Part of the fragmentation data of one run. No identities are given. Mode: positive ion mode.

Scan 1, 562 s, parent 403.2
m/z,rel_int
403.2,0.05
389.0,0.04
388.1,0.22
386.9,1.00
385.4,0.21
384.7,0.35
375.5,0.06
374.6,0.07
373.0,0.07
371.2,0.04
367.0,0.10
359.2,0.05
358.4,0.04
357.1,0.10
344.9,0.06
343.0,0.11
336.7,0.06
335.1,0.07
332.0,0.05
331.0,0.11
318.1,0.03
317.1,0.06
306.8,0.03
290.5,0.05
287.2,0.05
283.2,0.11
267.1,0.09
233.1,0.04

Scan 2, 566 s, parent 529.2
m/z,rel_int
511.2,1.00
510.4,0.63
500.8,0.20
499.0,0.10
483.1,0.18
482.3,0.09
471.1,0.27
470.1,0.10
469.1,0.95
468.1,0.43
467.1,0.23
461.7,0.15
460.9,0.41
456.6,0.11
455.3,0.17
454.4,0.09
444.0,0.10
443.1,0.10
433.0,0.13
408.3,0.12
367.2,0.68
366.2,0.78
365.1,0.60
349.2,0.79
348.1,0.35
347.1,0.62
306.6,0.11
231.1,0.24

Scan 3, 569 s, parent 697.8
m/z,rel_int
680.0,0.69
679.1,1.00
668.2,0.32
667.4,0.33
654.9,0.24
654.2,0.17
653.4,0.64
641.4,0.30
640.1,0.39
639.0,0.38
637.8,0.23
637.0,0.73
632.9,0.21
632.0,0.24
628.9,0.18
613.0,0.32
612.3,0.20
611.2,0.17
609.3,0.26
597.3,0.18
595.1,0.19
564.3,0.22
563.3,0.71
557.2,0.20
534.9,0.18
419.2,0.48
415.2,0.58
389.4,0.18

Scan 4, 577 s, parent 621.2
m/z,rel_int
603.4,1.00
602.3,0.54
593.3,0.12
591.0,0.31
590.0,0.12
589.3,0.21
585.1,0.17
577.3,0.24
576.4,0.17
575.2,0.22
574.4,0.12
563.2,0.16
562.1,0.13
560.9,0.76
553.0,0.34
547.4,0.25
536.9,0.13
536.0,0.13
535.0,0.14
531.0,0.14
507.3,0.12
503.2,0.12
500.6,0.31
495.4,0.18
487.1,0.15
463.2,0.27
419.3,0.16
343.2,0.15

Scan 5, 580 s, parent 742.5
m/z,rel_int
742.6,0.16
725.4,0.10
724.6,0.24
723.8,0.30
711.6,0.10
706.1,0.08
699.9,0.06
699.1,0.14
694.1,0.09
687.3,0.13
684.9,0.11
684.0,0.09
683.1,0.11
682.1,0.08
673.9,0.07
657.7,0.11
656.8,0.13
655.5,0.08
641.3,0.17
635.0,0.08
627.0,0.09
622.2,0.07
531.3,0.07
463.2,0.17
461.2,0.11
459.2,1.00
435.3,0.06
375.3,0.07

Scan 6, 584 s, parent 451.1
m/z,rel_int
434.3,0.36
433.1,0.72
432.3,0.33
421.2,0.24
419.2,0.49
418.3,0.13
415.2,0.22
407.2,0.25
405.4,0.16
404.6,0.13
395.2,0.38
393.4,0.39
392.7,0.17
391.0,1.00
390.1,0.11
383.1,0.23
378.3,0.14
377.3,0.14
375.2,0.20
366.1,0.26
365.1,0.19
361.1,0.12
331.0,0.18
317.1,0.59
306.7,0.12
303.1,0.61
268.3,0.15
254.6,0.13

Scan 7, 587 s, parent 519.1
m/z,rel_int
518.7,0.34
503.6,0.04
502.3,0.09
501.1,0.36
500.2,0.07
488.7,0.08
486.9,0.07
483.1,0.04
476.2,0.07
475.2,0.14
474.5,0.06
473.4,0.04
472.7,0.05
461.2,0.06
458.9,0.31
457.0,0.05
450.9,0.18
446.4,1.00
445.6,0.23
444.4,0.05
433.0,0.09
422.6,0.04
399.0,0.04
380.3,0.15
375.3,0.07
349.4,0.12
332.1,0.04
331.1,0.09

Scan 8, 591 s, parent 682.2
m/z,rel_int
664.9,0.08
663.9,0.44
650.4,0.14
649.3,0.11
639.3,0.08
638.3,0.09
637.3,0.09
635.6,0.08
623.5,0.08
621.9,0.13
621.3,0.11
611.4,0.13
597.3,1.00
593.3,0.09
557.3,0.49
554.6,0.13
551.3,0.08
507.3,0.09
463.2,0.27
435.4,0.14
419.2,0.31
391.2,0.10
375.2,0.09
331.2,0.16
315.1,0.08
311.3,0.12
287.2,0.13
268.0,0.70

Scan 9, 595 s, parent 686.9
m/z,rel_int
677.7,0.16
669.4,1.00
668.4,0.57
664.5,0.11
658.3,0.18
650.7,0.25
649.6,0.14
643.3,0.19
642.2,0.29
640.3,0.27
631.5,0.11
630.4,0.19
628.2,0.13
627.1,0.28
626.0,0.16
619.3,0.16
601.6,0.22
600.4,0.43
599.4,0.17
598.3,0.23
585.4,0.14
571.4,0.12
481.3,0.14
459.3,0.17
421.4,0.12
419.4,0.29
415.2,0.12
375.3,0.15

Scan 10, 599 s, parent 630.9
m/z,rel_int
613.3,0.28
612.3,0.42
599.6,0.06
595.4,0.31
594.5,0.08
592.2,0.24
587.3,0.13
586.5,0.15
575.2,0.07
574.2,0.07
570.5,0.12
557.3,0.07
556.3,0.07
548.4,0.06
545.3,0.09
543.4,0.26
542.3,0.10
511.4,0.08
508.4,0.07
507.3,0.06
459.1,0.17
419.2,0.06
410.1,0.07
376.3,0.14
375.2,1.00
349.3,0.06
332.2,0.08
331.1,0.10

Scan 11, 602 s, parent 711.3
m/z,rel_int
693.3,0.39
692.3,0.28
683.4,0.08
682.3,0.09
679.5,0.88
678.4,0.30
669.2,0.08
667.5,0.28
666.3,0.20
665.4,0.18
664.3,0.09
655.4,1.00
654.3,0.15
653.4,0.09
650.6,0.12
639.3,0.09
637.4,0.08
636.5,0.26
595.3,0.09
551.3,0.14
508.4,0.08
507.3,0.11
459.3,0.17
433.2,0.23
417.2,0.31
387.2,0.10
333.2,0.15
317.3,0.12

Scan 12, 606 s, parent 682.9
m/z,rel_int
665.6,0.03
664.3,0.10
650.4,0.05
639.4,0.05
638.4,0.06
637.3,0.03
636.3,0.03
611.4,0.07
597.3,1.00
595.2,0.03
557.3,0.38
552.4,0.03
464.3,0.03
463.4,0.12
435.3,0.14
419.2,0.29
391.3,0.06
375.2,0.07
359.3,0.03
347.3,0.05
331.2,0.13
315.2,0.08
303.2,0.03
301.2,0.03
287.1,0.11
271.2,0.07
259.2,0.02
243.2,0.07

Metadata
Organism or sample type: Aspergillus flavus + Ralstonia solanacearum
Instrument: LTQ FT
Run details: strain: K60-1; extract: butanol; treatment: co-culture side-by-side
Study: Peanut Pathogen Interactions
Keywords: Peanuts, Interactions
